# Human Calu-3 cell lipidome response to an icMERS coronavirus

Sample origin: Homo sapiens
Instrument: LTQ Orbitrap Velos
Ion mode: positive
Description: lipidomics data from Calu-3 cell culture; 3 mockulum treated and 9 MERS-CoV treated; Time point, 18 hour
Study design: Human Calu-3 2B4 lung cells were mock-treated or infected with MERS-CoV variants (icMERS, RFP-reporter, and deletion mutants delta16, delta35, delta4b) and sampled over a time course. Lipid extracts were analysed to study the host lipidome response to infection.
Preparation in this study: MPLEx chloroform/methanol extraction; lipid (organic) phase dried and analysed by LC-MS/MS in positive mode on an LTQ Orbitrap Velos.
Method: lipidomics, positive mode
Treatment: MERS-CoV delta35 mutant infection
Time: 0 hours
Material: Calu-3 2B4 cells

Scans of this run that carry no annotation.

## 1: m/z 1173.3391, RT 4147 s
492.244	29
546.547	53
590.492	35
613.679	22
621.765	43
709.724	26
829.891	26
839.753	33
843.747	30
889.725	22
920.673	100
921.641	38
1032.083	41
1088.927	40
1113.184	73
1155.220	97
1156.160	30
1167.825	23

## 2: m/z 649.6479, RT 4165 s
127.091	16
141.097	21
155.073	40
169.148	45
183.157	31
197.109	45
211.250	31
225.209	28
239.208	51
253.300	48
267.270	28
281.345	21
297.281	54
337.403	46
375.421	89
393.428	100
607.684	31
631.740	47

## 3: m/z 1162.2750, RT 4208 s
580.857	58
581.756	100
582.674	47

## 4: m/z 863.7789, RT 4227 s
313.304	38
507.707	18
533.593	33
551.545	100
552.614	27
569.420	17
575.546	29
578.488	25
579.627	24
581.587	21
589.623	23
590.673	41
607.662	40
803.740	19
805.743	19
845.084	32
845.810	54
846.870	89

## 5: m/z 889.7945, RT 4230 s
313.260	31
339.206	14
369.399	15
533.540	14
551.656	56
577.613	32
578.705	37
580.584	30
590.681	22
607.590	18
615.663	22
616.543	15
633.628	24
830.790	14
831.779	20
854.980	22
871.845	59
872.902	100

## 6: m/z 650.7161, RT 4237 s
139.117	2
153.131	3
155.043	2
295.296	2
300.320	5
323.392	2
370.449	3
632.791	24
633.758	100

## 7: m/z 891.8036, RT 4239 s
549.539	48
551.556	29
559.573	19
575.488	70
577.503	70
587.617	28
608.595	20
609.574	29
621.572	46
622.520	21
635.579	73
649.583	42
650.601	21
831.824	27
833.650	45
835.831	33
873.767	100
874.758	64

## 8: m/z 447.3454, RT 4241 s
85.027	23
99.032	14
141.061	68
148.987	5
289.102	100
307.188	34
429.476	3

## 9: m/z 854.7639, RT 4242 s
184.104	6
311.340	8
509.569	75
510.565	100
571.615	9
572.578	22
573.646	14
574.708	6
597.592	32
598.597	77
599.598	29
600.705	20
601.731	6
609.689	9
610.722	17
626.692	8
838.023	12
838.846	66

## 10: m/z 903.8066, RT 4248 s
577.634	9
578.632	18
579.641	16
580.632	10
601.650	7
602.638	25
603.631	41
604.631	39
605.625	14
606.649	11
628.631	8
629.644	19
630.654	19
631.745	4
647.613	5
868.874	12
885.944	14
886.886	100

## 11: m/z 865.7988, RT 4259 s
313.225	17
535.542	100
563.596	15
564.553	43
565.554	76
566.559	61
577.538	18
578.575	41
579.600	58
580.572	49
590.591	28
591.561	58
592.581	52
593.590	18
611.579	45
623.528	22
625.571	17
848.810	46

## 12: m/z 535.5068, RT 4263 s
123.047	17
135.061	26
149.133	17
163.078	21
169.197	17
205.241	20
219.158	25
225.173	34
237.190	47
263.225	32
279.312	19
281.212	88
289.327	36
295.345	27
307.318	100
517.499	83
518.589	22
519.318	23

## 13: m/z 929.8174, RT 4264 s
578.619	8
579.598	14
580.605	13
581.599	6
601.679	11
607.653	6
627.629	8
628.616	11
629.616	11
630.606	10
645.588	11
654.666	6
655.652	14
656.643	13
673.600	10
674.649	5
911.919	9
912.890	100

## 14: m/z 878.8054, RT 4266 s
550.592	3
551.549	2
577.589	32
578.597	100
579.573	93
603.604	11
604.598	37
605.583	41
819.741	3
860.962	4
861.824	29

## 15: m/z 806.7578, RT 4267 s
184.073	100
185.077	16
186.077	6
267.268	13
268.272	7

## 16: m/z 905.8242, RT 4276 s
576.766	2
577.648	2
578.671	3
601.718	3
603.674	12
604.681	53
605.663	100
606.647	69
607.569	2
621.593	4
632.741	3
649.663	4
870.979	2
887.887	4
888.916	32

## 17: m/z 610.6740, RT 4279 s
353.536	12
591.836	100

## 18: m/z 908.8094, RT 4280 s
95.085	5
97.101	4
109.101	4
121.101	3
184.073	9
265.252	13
575.504	3
597.484	3
599.503	3
601.521	3
603.534	85
604.538	49
605.550	4
623.499	5
625.516	100
626.520	54
627.529	4
651.532	4

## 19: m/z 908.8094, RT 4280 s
311.257	5
563.660	100
597.704	4
599.657	4
603.673	7
604.698	4
609.676	12
623.660	6
624.738	3
625.674	99
626.641	52
627.648	7
635.764	4
649.664	4
651.663	18
652.751	3
653.789	3
891.911	51

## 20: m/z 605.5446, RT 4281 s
135.076	10
149.100	10
151.117	6
163.105	6
247.260	22
248.262	13
265.265	100
266.283	63
267.273	23
293.331	8
321.336	24
322.340	18
339.350	12
340.354	16
341.377	12
530.611	21
531.619	14
548.638	6

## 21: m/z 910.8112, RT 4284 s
312.331	4
563.650	35
564.670	100
565.650	82
609.602	4
610.708	10
611.665	13
625.632	8
626.652	13
627.670	18
628.634	4
637.649	3
650.680	5
651.638	9
652.651	18
653.660	24
893.095	6
893.927	83

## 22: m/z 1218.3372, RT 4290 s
608.862	66
609.759	100
610.690	40

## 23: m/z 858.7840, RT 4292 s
184.007	28
185.003	7
266.325	4
509.543	42
537.607	18
563.646	5
573.583	4
575.615	28
585.629	11
599.540	8
600.594	26
601.585	54
602.708	4
603.529	4
613.659	18
717.787	3
840.789	25
841.822	100

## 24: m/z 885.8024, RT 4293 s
289.285	4
527.575	3
536.644	5
537.630	24
538.638	35
564.644	3
579.638	9
601.620	25
603.617	9
611.638	9
612.643	17
625.596	3
626.620	9
627.661	4
628.662	5
629.652	16
868.008	26
868.910	100

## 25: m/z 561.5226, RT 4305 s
121.109	11
123.023	13
135.052	19
137.051	13
149.057	14
151.146	14
163.089	12
165.037	13
177.141	10
191.100	13
193.206	7
205.182	12
219.197	8
237.217	10
251.279	7
289.284	57
307.333	97
543.620	100

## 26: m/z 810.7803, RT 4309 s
184.053	9
510.540	18
511.670	12
523.588	11
535.562	12
536.531	51
537.553	100
538.591	33
539.597	32
550.618	8
551.587	20
563.615	9
564.677	25
565.701	35
751.695	9
791.671	7
792.786	21
793.781	65

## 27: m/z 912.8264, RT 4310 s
287.271	9
563.580	10
564.600	30
565.577	26
600.592	12
601.670	14
607.654	8
608.742	10
626.648	15
627.609	34
628.615	49
629.602	44
630.730	9
654.627	18
655.624	24
894.091	8
894.954	20
895.843	100

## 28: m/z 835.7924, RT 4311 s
184.048	5
535.649	8
536.626	10
537.557	56
538.681	19
539.650	24
549.604	24
551.629	36
561.819	10
562.714	27
563.662	100
564.704	23
565.674	37
577.683	36
579.643	10
591.552	15
818.734	17
819.828	51

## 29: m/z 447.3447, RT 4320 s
85.045	18
99.052	16
141.032	76
148.954	6
289.085	100
307.183	32
429.440	5
431.057	4

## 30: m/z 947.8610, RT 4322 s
577.720	35
603.660	57
604.607	12
605.745	100
618.693	31
619.665	13
627.729	11
663.655	20
664.657	16
665.684	19
823.440	18
887.303	12
888.110	54
889.234	12
890.047	11
929.150	19
929.964	52
931.099	29

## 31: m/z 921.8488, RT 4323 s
311.260	26
577.743	17
579.690	17
589.695	25
591.641	37
592.648	100
593.661	60
594.621	17
620.663	22
621.643	37
622.695	25
638.778	16
639.767	47
653.629	16
865.896	18
903.368	20
903.998	25
904.915	23

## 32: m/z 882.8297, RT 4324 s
95.085	7
96.089	4
97.101	4
109.101	4
124.999	3
184.073	100
185.077	4
313.252	5
578.522	4
579.526	17
580.528	25
581.537	20
582.544	19
583.545	8
606.560	4
607.556	15
608.560	18
609.561	15

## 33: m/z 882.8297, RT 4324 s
551.654	6
552.592	8
577.604	14
578.632	13
579.639	44
580.639	56
581.641	53
582.644	35
583.601	23
599.615	100
601.610	57
605.652	11
606.728	8
607.676	26
608.696	39
609.699	28
627.652	74
865.946	13

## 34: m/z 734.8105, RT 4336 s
153.111	2
184.018	12
715.855	3
717.001	20
717.835	100
734.814	10

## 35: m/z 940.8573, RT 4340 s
315.221	4
591.641	10
592.670	30
593.632	26
607.755	3
612.629	3
613.576	3
639.635	3
640.639	8
641.638	10
652.618	4
653.615	4
655.676	7
656.633	3
921.917	2
923.101	9
923.894	100

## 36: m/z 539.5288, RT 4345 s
281.311	3
283.305	4
298.353	3
300.367	93
301.368	100

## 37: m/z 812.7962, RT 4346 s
114.942	6
123.074	6
179.210	5
184.073	100
186.932	7
188.876	6
224.212	6
358.022	8
370.827	5
373.366	6
429.858	6
432.276	6
540.053	5
544.090	5
623.391	5
762.823	5

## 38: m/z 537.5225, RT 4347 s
99.063	10
113.033	13
123.093	4
127.124	20
141.080	21
151.119	3
155.184	17
169.167	24
221.249	3
225.223	32
239.286	16
257.214	9
263.250	29
281.244	100
297.298	42
502.746	3
504.196	3
519.964	10

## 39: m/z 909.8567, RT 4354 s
577.659	3
578.626	9
579.626	23
580.656	18
581.638	12
582.637	7
605.646	10
606.651	51
607.664	100
608.647	93
609.650	36
610.663	30
633.686	2
634.696	9
635.686	22
636.665	17
892.258	4
893.035	14

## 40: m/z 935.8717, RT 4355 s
578.584	24
579.564	31
580.568	17
604.630	19
605.629	50
606.647	56
607.622	62
608.611	46
632.648	37
633.634	64
634.629	100
635.648	99
636.655	72
660.648	19
661.662	29
662.652	28
917.937	19
918.915	50

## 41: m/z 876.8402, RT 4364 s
549.589	3
563.645	3
575.696	7
577.616	100
579.724	3
591.689	3
603.623	45
605.729	6
859.209	3
859.920	18

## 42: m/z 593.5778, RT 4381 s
127.101	19
141.144	26
155.170	25
169.005	46
197.229	23
253.317	44
254.297	34
267.293	18
282.276	19
290.359	30
308.365	77
309.351	100
311.327	28
324.363	34
325.388	31
337.378	48
575.457	49
585.022	37

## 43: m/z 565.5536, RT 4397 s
113.125	12
127.094	15
137.076	13
141.081	28
155.118	16
169.165	20
183.164	11
225.223	12
239.192	25
253.290	38
263.323	20
281.295	59
291.300	33
309.281	100
505.385	22
507.382	14
547.522	66
548.579	55

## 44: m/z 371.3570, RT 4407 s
147.069	12
162.066	16
176.118	10
204.150	17
234.186	14
235.195	11
244.203	20
245.271	20
258.219	18
259.177	37
261.203	16
275.258	13
289.230	17
314.107	18
329.160	14
353.357	19
355.032	100
356.163	14

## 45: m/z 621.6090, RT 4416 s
141.120	32
169.127	27
183.141	28
197.171	28
211.246	22
225.201	43
281.350	37
282.344	22
309.369	43
337.367	31
345.388	44
363.416	59
364.415	100
365.375	74
392.432	46
393.486	29
603.614	75
604.550	25

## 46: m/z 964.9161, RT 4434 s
550.574	11
577.607	23
578.603	85
579.597	73
606.629	15
607.753	13
662.727	22
663.758	42
664.774	75
665.844	91
677.816	7
689.759	12
690.744	53
691.749	100
692.853	15
693.790	19
719.762	8
947.835	32

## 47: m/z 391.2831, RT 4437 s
71.061	11
113.026	29
148.967	94
166.955	25
261.200	17
279.145	100
373.354	13
374.277	2

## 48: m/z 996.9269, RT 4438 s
611.700	10
625.580	4
639.731	4
647.719	7
649.801	43
650.829	4
651.747	3
667.711	3
675.738	8
723.256	5
723.872	7
936.922	3
940.010	3
960.999	5
962.068	2
979.176	46
979.948	100
980.646	3

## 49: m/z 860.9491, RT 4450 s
183.123	3
211.171	3
239.222	3
800.871	2
842.056	4
842.923	16
843.901	100

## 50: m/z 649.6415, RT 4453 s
141.072	24
183.227	25
197.146	30
211.223	36
239.238	19
253.300	23
281.154	26
297.332	38
374.432	40
393.463	80
589.481	28
593.443	28
631.656	100
632.662	87

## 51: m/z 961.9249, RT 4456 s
577.635	19
578.667	20
591.713	6
604.680	8
606.706	13
634.826	9
647.760	7
648.761	17
660.774	15
661.801	30
662.721	70
673.730	6
674.871	11
687.743	27
688.828	87
927.032	6
943.854	9
944.959	100

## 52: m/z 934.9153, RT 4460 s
121.102	38
167.013	32
184.073	69
185.816	33
201.126	100
202.130	42
348.208	28
352.841	32
360.084	36
463.130	33
465.172	42
524.914	30
636.607	57
662.622	38
666.409	31
715.526	32
735.099	30
791.302	30

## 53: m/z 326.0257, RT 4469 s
152.111	4
167.171	5
194.206	4
197.205	4
250.967	20
262.283	4
264.287	4
266.031	100
267.129	56
268.209	5
273.322	5
280.236	6
291.303	4
297.299	9
298.261	5
307.348	22
308.305	84
309.291	15

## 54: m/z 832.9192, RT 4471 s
184.005	31
184.854	5
186.003	4
269.146	4
355.156	27
356.022	13
429.096	7
535.644	4
561.652	6
577.131	5
578.071	3
691.524	6
773.109	10
774.647	4
814.790	36
815.807	100
816.689	3
824.188	12

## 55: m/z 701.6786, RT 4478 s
177.175	5
193.168	6
233.264	7
247.239	6
261.290	6
275.225	11
289.334	13
345.418	11
349.330	8
363.348	7
364.313	10
373.418	46
391.436	87
419.494	100
641.656	11
682.953	8
683.720	27
684.565	18

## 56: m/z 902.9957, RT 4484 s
197.245	3
209.197	2
267.287	3
575.792	2
577.624	4
590.927	3
601.734	3
603.645	37
665.892	3
666.943	7
843.918	4
885.046	28
886.016	100
886.644	2

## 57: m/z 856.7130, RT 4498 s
184.040	100
478.418	2
592.609	3
599.780	2
600.627	2
602.761	2
715.800	3
716.954	3
787.509	2
798.897	2
815.057	2
827.243	4
838.299	3
839.096	15

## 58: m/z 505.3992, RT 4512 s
207.909	3
291.278	5
333.342	4
345.368	4
383.216	3
407.292	3
417.246	8
418.290	3
431.392	5
445.164	14
445.988	5
469.436	5
474.778	4
475.660	4
484.541	3
487.539	100
488.499	29
497.112	53

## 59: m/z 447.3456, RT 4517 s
85.066	22
99.038	19
141.057	81
148.954	6
289.130	100
307.181	35
429.405	4

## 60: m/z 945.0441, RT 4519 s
211.156	3
225.064	4
253.191	3
613.743	2
645.778	3
689.759	2
782.760	2
856.800	3
885.792	7
909.982	4
926.110	8
927.326	35
928.094	100

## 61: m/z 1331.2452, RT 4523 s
423.877	13
473.472	13
545.644	19
666.058	31
675.031	14
782.571	14
798.790	25
830.056	26
858.040	14
954.218	15
1007.887	15
1025.915	35
1244.396	16
1246.139	16
1312.816	49
1313.462	17
1314.306	100
1329.745	34

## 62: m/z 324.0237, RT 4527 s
152.169	5
212.223	9
222.199	8
223.194	7
251.261	5
262.942	7
264.123	58
264.998	69
266.046	21
280.285	7
282.233	8
283.227	9
288.271	14
289.314	8
306.319	100
307.369	35
308.374	9
309.205	5

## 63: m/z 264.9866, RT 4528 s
221.992	11
222.977	100
223.978	89
224.979	48
247.241	4
247.973	3
248.973	3
264.986	81

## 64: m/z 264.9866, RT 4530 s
109.122	5
123.093	10
125.076	6
135.127	13
169.205	4
177.161	5
181.219	5
187.213	5
191.133	7
203.133	5
205.254	15
207.133	7
209.210	6
219.239	10
223.150	16
246.279	4
247.243	100
248.186	17

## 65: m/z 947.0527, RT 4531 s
240.176	4
477.437	6
563.811	4
600.621	6
604.855	4
605.692	4
647.799	14
673.721	4
690.791	5
784.553	8
849.096	4
887.256	12
887.887	6
889.683	6
912.565	7
928.123	14
929.021	36
930.143	100

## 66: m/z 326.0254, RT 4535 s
222.993	3
223.978	3
224.979	32
266.005	40
266.989	100

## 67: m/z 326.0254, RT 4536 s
141.960	5
175.180	5
179.166	5
180.091	5
199.250	5
227.994	5
238.211	4
252.280	5
266.017	100
266.975	61
268.119	15
284.194	13
289.300	5
290.213	5
291.302	4
307.177	7
308.223	53
309.317	23

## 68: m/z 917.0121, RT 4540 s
246.067	4
300.345	4
480.204	5
522.545	5
591.541	6
609.583	5
617.799	4
674.453	4
742.804	5
751.117	4
804.046	4
856.068	4
856.765	4
857.624	6
858.562	4
859.502	6
898.929	31
899.991	100

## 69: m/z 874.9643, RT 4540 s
112.063	7
140.935	6
184.073	89
185.077	10
259.094	5
360.951	5
426.997	6
553.830	5
634.785	6
874.967	100

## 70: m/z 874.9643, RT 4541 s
184.070	18
328.357	8
551.716	13
575.660	51
577.581	36
592.701	13
601.711	19
604.056	13
610.585	11
631.850	11
684.919	9
689.811	22
690.697	14
773.795	11
814.766	14
815.706	19
857.245	30
857.891	100

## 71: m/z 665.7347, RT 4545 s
338.379	1
352.393	13
353.397	6
356.388	1
357.390	1
646.722	5
647.725	6
665.734	100

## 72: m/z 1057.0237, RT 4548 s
430.187	9
503.467	9
669.533	13
748.476	10
800.884	15
895.891	8
897.051	9
898.879	9
972.120	13
981.139	14
996.866	20
1004.379	13
1012.664	11
1016.137	19
1021.072	15
1038.812	73
1039.989	100
1040.605	11

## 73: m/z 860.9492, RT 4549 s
184.073	8
185.076	1
228.854	1
282.316	3
296.331	5
300.325	24
310.045	1
328.358	2
338.376	1
352.393	4
356.388	14
561.009	1
577.081	1
718.217	1
760.528	1
820.190	1
842.940	5
860.950	100

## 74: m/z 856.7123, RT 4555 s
183.979	100
592.541	2
600.665	4
796.846	5
797.660	3
820.638	3
838.927	13
853.293	2
